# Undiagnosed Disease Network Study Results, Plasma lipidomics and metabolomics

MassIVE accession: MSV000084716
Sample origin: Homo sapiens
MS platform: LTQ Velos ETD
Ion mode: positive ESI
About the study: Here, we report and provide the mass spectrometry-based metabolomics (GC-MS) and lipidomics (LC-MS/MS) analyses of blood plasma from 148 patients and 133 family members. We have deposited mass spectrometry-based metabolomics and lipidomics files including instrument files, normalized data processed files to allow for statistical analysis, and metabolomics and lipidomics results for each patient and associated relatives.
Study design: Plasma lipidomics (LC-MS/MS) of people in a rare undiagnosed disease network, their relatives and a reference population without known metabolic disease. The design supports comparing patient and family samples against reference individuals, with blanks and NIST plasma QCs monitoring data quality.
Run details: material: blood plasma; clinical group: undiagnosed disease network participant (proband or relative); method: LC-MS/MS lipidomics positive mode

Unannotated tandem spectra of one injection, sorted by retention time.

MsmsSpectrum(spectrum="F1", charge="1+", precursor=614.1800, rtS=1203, mass=[356.9879, 358.9857, 357.9949, 355.9824, 354.9546, 581.0291, 282.9456, 596.9346, 372.9952, 223.0182, 221.0056, 373.9836, 268.9030, 375.0336, 281.9697, 281.0683, 285.0292], abundance=[999, 666, 497, 248, 182, 106, 72, 58, 44, 42, 40, 36, 29, 29, 25, 25, 22])

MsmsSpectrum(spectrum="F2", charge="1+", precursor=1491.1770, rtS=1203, mass=[943.4752, 760.4786, 731.4932, 774.4961, 745.6067], abundance=[999, 828, 560, 87, 30])

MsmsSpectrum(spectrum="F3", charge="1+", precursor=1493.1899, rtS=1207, mass=[944.5811, 761.5566, 945.5989, 732.5736, 760.5387, 943.6088, 762.5441, 731.5482, 733.5914, 775.5919, 776.5825, 774.5956, 1434.1632], abundance=[999, 778, 679, 586, 506, 434, 383, 315, 287, 88, 52, 46, 40])

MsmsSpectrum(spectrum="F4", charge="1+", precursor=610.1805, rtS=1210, mass=[355.0691, 221.0840, 281.0507, 400.9839, 285.0092, 266.9985, 149.0446, 299.0611, 415.0359, 239.0947, 147.0654, 326.9648, 418.9949, 344.9762, 489.0541], abundance=[999, 324, 225, 161, 154, 141, 113, 98, 98, 67, 67, 32, 29, 26, 24])

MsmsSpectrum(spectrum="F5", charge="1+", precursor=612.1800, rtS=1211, mass=[357.0671, 355.0692, 221.0840, 356.0702, 281.0505, 402.9819, 266.9983, 149.0445, 285.0089, 283.0476, 223.0801, 268.9955, 287.0061, 299.0606, 147.0653, 222.0845, 301.0569, 282.0507, 417.0332, 239.0951, 286.0093, 400.9823, 401.9844, 267.9996, 300.0619, 328.9621, 151.0410, 326.9665], abundance=[999, 601, 486, 356, 293, 279, 270, 243, 235, 205, 203, 201, 201, 155, 142, 127, 122, 116, 115, 100, 95, 89, 87, 81, 60, 47, 43, 43])

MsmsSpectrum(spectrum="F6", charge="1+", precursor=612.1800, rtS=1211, mass=[357.0368, 355.0232, 356.0497, 579.0073, 283.0008, 221.0240, 373.0873, 281.0304, 595.1579, 281.9895, 371.1851], abundance=[999, 594, 364, 77, 51, 47, 41, 40, 39, 28, 25])

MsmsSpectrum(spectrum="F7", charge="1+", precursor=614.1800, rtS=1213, mass=[357.0669, 359.0645, 358.0673, 223.0800, 221.0840, 283.0475, 287.0064, 268.9958, 356.0695, 149.0443, 404.9801, 355.0688, 402.9822, 222.0844, 147.0657, 281.0504, 266.9975, 285.0099, 301.0578, 282.0508, 419.0312, 151.0418, 288.0069, 403.9820, 284.0458, 267.9967, 286.0097, 270.9932], abundance=[999, 640, 482, 362, 347, 337, 295, 276, 265, 261, 244, 206, 196, 171, 166, 134, 130, 119, 113, 112, 112, 109, 106, 106, 91, 90, 90, 85])

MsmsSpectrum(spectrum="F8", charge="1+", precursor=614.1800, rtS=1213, mass=[357.0185, 359.0392, 358.0241, 356.0430, 355.0197, 581.0261, 373.1337, 223.1000, 596.9590, 375.0537, 374.1695, 281.0333, 283.0769, 221.1447], abundance=[999, 643, 476, 257, 196, 100, 71, 54, 51, 45, 39, 34, 32, 26])

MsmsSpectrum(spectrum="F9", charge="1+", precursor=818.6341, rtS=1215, mass=[760.5660, 759.5019, 184.1520, 677.3554, 504.3856, 676.1766, 552.4341, 505.4273, 635.7549, 788.8757, 506.3796, 507.4290, 532.8514, 665.1479, 184.7742, 527.2956], abundance=[999, 375, 345, 226, 123, 113, 74, 61, 55, 47, 41, 30, 30, 27, 26, 21])

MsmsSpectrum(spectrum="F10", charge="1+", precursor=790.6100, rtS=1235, mass=[184.0731, 186.0774, 185.0767, 187.0811, 124.9996], abundance=[999, 373, 368, 72, 37])

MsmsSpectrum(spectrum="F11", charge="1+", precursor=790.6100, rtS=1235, mass=[183.9845, 184.9823, 185.9723, 186.9377], abundance=[999, 479, 416, 103])

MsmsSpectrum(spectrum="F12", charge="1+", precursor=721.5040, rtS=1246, mass=[184.0396, 185.0744, 703.4551, 466.3278, 210.1453, 663.4362, 523.4608, 664.3936, 566.6360, 182.1677, 281.3433, 645.5320], abundance=[999, 260, 96, 92, 51, 45, 43, 36, 35, 34, 30, 23])

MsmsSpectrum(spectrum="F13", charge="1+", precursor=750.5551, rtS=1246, mass=[184.0730, 551.3278, 495.2657, 607.3900, 146.9816, 185.0768, 387.2885, 626.5174, 663.4510, 604.5381, 186.0775, 625.5112, 359.2616, 124.9990, 603.5234, 364.2520, 266.2849], abundance=[999, 842, 569, 497, 277, 236, 144, 111, 105, 80, 62, 36, 31, 26, 25, 23, 22])

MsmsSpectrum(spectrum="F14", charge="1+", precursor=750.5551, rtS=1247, mass=[663.3474, 625.4543, 626.4475, 184.0054, 607.3609, 364.1448, 390.1872, 392.1957, 387.2193, 185.0526, 732.5386], abundance=[999, 266, 200, 187, 106, 100, 72, 62, 43, 43, 20])

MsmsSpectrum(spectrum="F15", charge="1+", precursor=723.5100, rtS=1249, mass=[664.4531, 663.4286, 599.5425, 183.9743, 705.6068, 608.3995, 598.5930, 625.5699], abundance=[999, 479, 127, 92, 63, 58, 52, 40])

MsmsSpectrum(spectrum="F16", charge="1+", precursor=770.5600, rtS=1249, mass=[184.0729, 629.5397, 146.9814, 587.4993, 565.5187, 342.3074, 341.3045, 343.3116, 711.4910, 124.9993, 628.5359, 185.0764, 95.0851], abundance=[999, 193, 158, 101, 90, 85, 65, 51, 36, 25, 23, 21, 20])

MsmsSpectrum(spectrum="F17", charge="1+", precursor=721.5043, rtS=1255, mass=[184.0729, 185.0766, 186.0773, 124.9993], abundance=[999, 279, 163, 21])

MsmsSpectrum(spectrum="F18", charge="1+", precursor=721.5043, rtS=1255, mass=[184.0319, 185.0478, 186.0387, 187.1112, 597.5884, 480.2960, 166.0454, 238.0632, 482.3748], abundance=[999, 414, 159, 44, 32, 29, 28, 25, 20])

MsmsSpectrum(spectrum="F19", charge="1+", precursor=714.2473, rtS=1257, mass=[236.9998, 311.0315, 370.9891, 354.9841, 206.9940, 459.0327, 445.0351, 385.0585, 607.0590, 533.0255, 222.9885, 429.1049], abundance=[999, 137, 110, 65, 62, 56, 53, 49, 36, 27, 24, 20])

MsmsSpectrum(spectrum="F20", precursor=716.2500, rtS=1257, mass=[237.0790, 239.0755, 238.0795, 311.0970, 221.0838, 313.0945, 312.0978], abundance=[999, 332, 282, 43, 33, 28, 21])

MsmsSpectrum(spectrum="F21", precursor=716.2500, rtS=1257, mass=[236.9923, 239.0033, 238.0233, 311.0597, 371.0308, 373.0895, 206.9832, 313.0291, 354.9986, 312.0251, 447.1041, 357.0797, 385.0487, 609.0599, 461.1254, 387.0466, 372.0261, 535.0493, 223.0841, 459.1100, 209.0221, 445.0120, 684.1336, 446.1088], abundance=[999, 429, 327, 86, 75, 70, 68, 64, 60, 47, 47, 46, 44, 42, 41, 41, 40, 35, 30, 30, 29, 27, 27, 22])

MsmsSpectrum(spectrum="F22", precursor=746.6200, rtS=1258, mass=[183.9690, 605.4491, 184.9799, 728.5188, 604.4905, 603.4548], abundance=[999, 339, 154, 70, 53, 27])

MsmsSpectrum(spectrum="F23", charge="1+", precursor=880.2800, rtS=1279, mass=[237.0791, 238.0796, 239.0756, 311.0974, 163.0603, 223.0636, 207.0684, 313.0948, 312.0982], abundance=[999, 260, 230, 58, 50, 28, 25, 22, 21])

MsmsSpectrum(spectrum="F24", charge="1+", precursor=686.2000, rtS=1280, mass=[343.0152, 341.0173, 221.0842, 357.0674, 342.0180, 355.0694, 359.0283, 431.0862, 149.0447, 361.0258, 356.0700, 225.0430, 360.0291, 281.0511, 429.0883, 147.0654, 223.0796, 207.0320, 402.9821, 222.0848, 430.0893, 285.0093, 283.0480, 477.0005, 239.0948, 266.9985, 227.0391, 400.9837], abundance=[999, 959, 630, 570, 520, 506, 444, 441, 414, 410, 317, 291, 235, 222, 204, 202, 190, 186, 167, 164, 162, 137, 132, 125, 123, 123, 102, 99])

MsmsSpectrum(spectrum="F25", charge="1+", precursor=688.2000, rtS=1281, mass=[343.0149, 357.0671, 361.0258, 344.0154, 342.0177, 221.0840, 345.0132, 223.0801, 341.0172, 431.0865, 149.0446, 358.0677, 433.0840, 356.0696, 359.0609, 432.0862, 362.0261, 355.0691, 360.0289, 222.0847, 283.0477, 147.0654, 363.0240, 227.0390, 225.0434, 151.0413, 402.9814, 207.0320], abundance=[999, 566, 450, 429, 413, 397, 382, 337, 310, 299, 281, 257, 239, 231, 222, 188, 186, 185, 179, 178, 175, 172, 164, 164, 160, 129, 122, 115])

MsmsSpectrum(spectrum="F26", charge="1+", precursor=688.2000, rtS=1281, mass=[431.0449, 433.0266, 432.0307, 430.0714, 357.0273, 342.9882, 429.0646, 359.0550, 358.0936, 344.9924, 356.0736, 343.9610, 355.0331, 340.9678, 342.0093, 223.0412, 222.0233, 283.0814, 447.1141], abundance=[999, 806, 600, 267, 225, 177, 149, 118, 101, 82, 71, 67, 59, 58, 49, 32, 26, 23, 20])

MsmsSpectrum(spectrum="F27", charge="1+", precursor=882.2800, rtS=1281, mass=[237.0789, 239.0753, 238.0792, 240.0767, 163.0601, 313.0948, 311.0970, 223.0634, 241.0706, 207.0681, 312.0987], abundance=[999, 597, 477, 110, 52, 42, 39, 38, 36, 34, 30])

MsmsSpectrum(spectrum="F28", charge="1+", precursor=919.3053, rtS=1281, mass=[834.5450, 859.6329, 860.6521, 861.6658, 836.6116, 818.8806, 802.0017, 490.4510, 829.5405, 787.6626, 880.6287, 910.3241, 878.7263, 669.0710, 445.2656, 858.8977, 292.2240, 697.0462, 634.5477, 465.4578, 433.2751, 853.7084, 354.4331, 594.7004, 799.3357, 505.2374, 800.7962, 815.3896], abundance=[999, 429, 421, 264, 128, 119, 111, 100, 79, 70, 69, 67, 62, 62, 50, 49, 44, 44, 44, 43, 40, 36, 36, 35, 34, 34, 30, 26])

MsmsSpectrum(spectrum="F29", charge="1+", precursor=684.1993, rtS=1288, mass=[341.0172, 355.0692, 359.0278, 221.0840, 429.0880, 149.0446, 225.0426, 281.0507, 400.9839, 266.9985, 207.0320, 147.0654, 285.0092, 239.0946, 299.0609, 475.0030, 223.0635, 415.0362, 295.1025, 418.9941, 324.9857, 489.0551], abundance=[999, 558, 436, 389, 346, 203, 176, 169, 141, 121, 118, 113, 108, 78, 74, 64, 53, 28, 25, 25, 22, 22])

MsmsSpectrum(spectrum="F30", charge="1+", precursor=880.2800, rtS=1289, mass=[237.0789, 238.0796, 239.0753, 311.0975, 163.0601, 207.0685, 223.0630], abundance=[999, 253, 232, 63, 48, 31, 22])

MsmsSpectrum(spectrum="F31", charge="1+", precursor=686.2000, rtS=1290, mass=[343.0151, 341.0172, 357.0673, 221.0842, 355.0695, 342.0174, 361.0258, 431.0866, 359.0281, 149.0448, 356.0698, 429.0883, 225.0425, 147.0655, 360.0288, 281.0509, 402.9825, 223.0784, 430.0884, 222.0846, 207.0316, 266.9978, 283.0482, 239.0948, 285.0101, 299.0617, 477.0014, 282.0505], abundance=[999, 902, 601, 534, 505, 468, 458, 432, 403, 351, 248, 241, 220, 212, 211, 204, 168, 164, 159, 155, 152, 142, 140, 137, 115, 107, 95, 87])

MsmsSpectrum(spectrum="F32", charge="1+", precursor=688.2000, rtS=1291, mass=[343.0151, 357.0672, 361.0260, 221.0841, 345.0120, 344.0154, 342.0178, 341.0164, 431.0867, 223.0799, 433.0838, 149.0448, 358.0677, 359.0624, 363.0252, 355.0689, 147.0651, 432.0865, 362.0258, 283.0478, 227.0395, 402.9817, 222.0858, 360.0286, 225.0419, 287.0066, 356.0698, 404.9812], abundance=[999, 623, 468, 402, 393, 383, 376, 329, 322, 283, 270, 253, 245, 241, 225, 202, 193, 192, 174, 174, 158, 155, 154, 153, 141, 137, 136, 130])

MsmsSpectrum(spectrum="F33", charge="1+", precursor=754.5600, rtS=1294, mass=[393.2092, 392.2292, 394.2028, 736.4833, 362.2020, 363.1992, 361.1953, 735.5314, 295.2920, 613.5903], abundance=[999, 653, 573, 281, 263, 173, 158, 74, 28, 23])

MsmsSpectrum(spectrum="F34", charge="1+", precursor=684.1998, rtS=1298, mass=[341.0172, 355.0692, 359.0278, 221.0840, 429.0880, 149.0446, 281.0506, 225.0424, 400.9838, 207.0319, 266.9985, 147.0653, 285.0092, 239.0948, 299.0610, 475.0020, 223.0634, 324.9861, 418.9937, 415.0351, 295.1030], abundance=[999, 532, 461, 400, 248, 213, 199, 190, 145, 136, 134, 132, 116, 90, 75, 61, 60, 35, 28, 25, 22])

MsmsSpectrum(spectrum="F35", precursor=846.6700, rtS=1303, mass=[788.5963, 184.0032, 787.4713, 817.1352, 504.3236, 786.0414], abundance=[999, 284, 183, 29, 22, 20])

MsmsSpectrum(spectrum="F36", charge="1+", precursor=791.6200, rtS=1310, mass=[184.0731, 185.0766, 186.0774, 124.9996], abundance=[999, 292, 199, 34])

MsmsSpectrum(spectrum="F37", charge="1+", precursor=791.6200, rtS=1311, mass=[184.0421, 185.0601, 186.0949, 762.0746], abundance=[999, 327, 181, 25])

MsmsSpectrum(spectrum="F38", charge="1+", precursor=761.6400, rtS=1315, mass=[184.0143, 185.0504, 743.6004, 186.0589, 742.7455], abundance=[999, 286, 152, 89, 24])

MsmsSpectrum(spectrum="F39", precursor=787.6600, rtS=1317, mass=[184.0241, 185.0259, 769.7142, 186.0514], abundance=[999, 235, 170, 81])

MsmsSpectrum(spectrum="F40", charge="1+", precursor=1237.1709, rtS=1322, mass=[1188.9658, 1131.0812, 1114.9629, 1100.9751, 1203.0675, 1221.1429, 1204.9485, 1114.2325, 1026.9146, 1130.1024, 1100.0582, 1220.3829, 832.1883, 1222.6273, 1012.8163, 1129.1000, 610.8314], abundance=[999, 450, 380, 370, 318, 275, 239, 132, 121, 113, 57, 51, 42, 39, 33, 23, 21])

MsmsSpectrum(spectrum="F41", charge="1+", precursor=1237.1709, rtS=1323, mass=[1188.1106, 1130.1115, 1202.0217, 1099.9824, 1114.1188, 1220.0286, 1187.4481, 1204.0280, 1129.2500, 1099.1562, 1026.0052, 831.0278, 831.8869, 1221.1113, 1113.1283, 1219.4109, 1012.0681, 877.9714, 811.7090, 802.9704, 922.8099, 845.2094, 935.4417, 817.7344, 966.1420, 1147.0646], abundance=[999, 701, 587, 524, 465, 238, 199, 183, 182, 136, 110, 104, 80, 74, 66, 54, 42, 31, 30, 27, 27, 26, 23, 22, 21, 21])

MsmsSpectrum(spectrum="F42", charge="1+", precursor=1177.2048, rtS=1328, mass=[1129.0460, 1040.9625, 1160.9850, 1144.7809, 1128.3370, 967.0461, 1055.0692, 1160.1182, 1142.9927, 952.7788, 964.6376, 1058.0475, 1049.0239, 1089.8805, 1071.1135, 549.0541, 864.9899, 1118.4308, 329.1009, 951.6160, 805.1678, 877.8079, 1146.5259, 1039.9052, 506.2355, 832.9456, 745.0102, 965.8868], abundance=[999, 570, 433, 414, 326, 324, 188, 160, 157, 122, 61, 58, 49, 46, 44, 43, 41, 37, 36, 34, 32, 32, 31, 31, 29, 29, 28, 26])

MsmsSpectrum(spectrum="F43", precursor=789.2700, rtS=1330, mass=[236.9834, 183.9669, 237.9718, 311.0760, 184.9409, 206.9404, 370.9764, 312.0031, 354.9509, 372.0761, 608.0174, 459.0068, 460.1027, 385.1017, 356.0011, 534.0098, 446.0514, 444.9755, 222.8852, 207.9973, 386.0807, 428.9848, 770.5682, 682.1061, 185.9968], abundance=[999, 990, 441, 112, 99, 81, 77, 67, 55, 53, 43, 42, 41, 41, 38, 37, 36, 32, 29, 29, 29, 24, 24, 23, 20])

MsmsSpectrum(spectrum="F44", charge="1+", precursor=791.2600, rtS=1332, mass=[237.0790, 184.0729, 238.0795, 239.0756, 185.0766, 240.0765, 186.0776, 311.0974, 312.0983, 650.5870, 207.0683, 163.0598, 313.0965, 221.0840, 223.0650, 207.0329], abundance=[999, 678, 531, 399, 151, 99, 83, 33, 32, 30, 29, 28, 26, 23, 21, 20])

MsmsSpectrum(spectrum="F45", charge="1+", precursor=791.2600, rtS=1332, mass=[236.9867, 237.9840, 238.9771, 183.9803, 240.0102, 206.9651, 312.0620, 312.9893, 650.4766, 184.9302, 311.1070, 373.0696, 186.0366, 371.9827, 610.2286, 448.0372, 748.4823, 370.8661, 357.0031, 446.0297, 431.0458, 223.0413, 732.3982, 386.0041, 609.2008, 208.9834, 460.1765, 207.9610], abundance=[999, 626, 488, 286, 127, 102, 99, 86, 79, 76, 74, 71, 53, 52, 51, 48, 47, 47, 45, 41, 40, 39, 37, 36, 36, 33, 33, 32])

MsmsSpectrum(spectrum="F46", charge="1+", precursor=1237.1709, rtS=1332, mass=[1189.0538, 1100.9241, 1221.0873, 1114.9238, 1203.0310, 1204.9712, 1188.3599, 1220.4358, 1131.0677, 1099.9094, 1026.9680, 1202.2878, 832.6321, 831.6126, 623.3694, 1117.0367, 1012.9714, 1148.0529, 1203.7804, 1098.7634, 1055.8813, 891.9780, 833.6501, 1026.1700], abundance=[999, 576, 551, 447, 357, 354, 199, 141, 115, 97, 93, 60, 52, 51, 44, 43, 42, 35, 33, 30, 24, 22, 21, 20])

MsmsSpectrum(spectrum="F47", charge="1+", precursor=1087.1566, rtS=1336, mass=[1054.9896, 1070.9281, 966.9523, 1053.8506, 356.0389], abundance=[999, 693, 185, 49, 21])

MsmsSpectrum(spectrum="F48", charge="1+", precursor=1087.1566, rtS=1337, mass=[1053.8931, 1069.9261, 965.9095], abundance=[999, 709, 206])

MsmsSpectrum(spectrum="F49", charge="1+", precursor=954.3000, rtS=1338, mass=[237.0790, 238.0795, 239.0755, 311.0974, 163.0601, 223.0636, 207.0686, 312.0982], abundance=[999, 250, 197, 55, 47, 36, 33, 23])

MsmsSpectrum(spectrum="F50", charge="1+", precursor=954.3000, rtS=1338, mass=[905.1155, 904.2961, 237.0291, 238.0121, 239.0165, 683.0861, 682.1397, 609.1113], abundance=[999, 252, 157, 47, 44, 42, 23, 23])

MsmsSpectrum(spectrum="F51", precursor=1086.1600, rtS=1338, mass=[1052.9489, 1069.0341, 964.8917, 1068.2908, 1070.0713], abundance=[999, 559, 190, 114, 20])
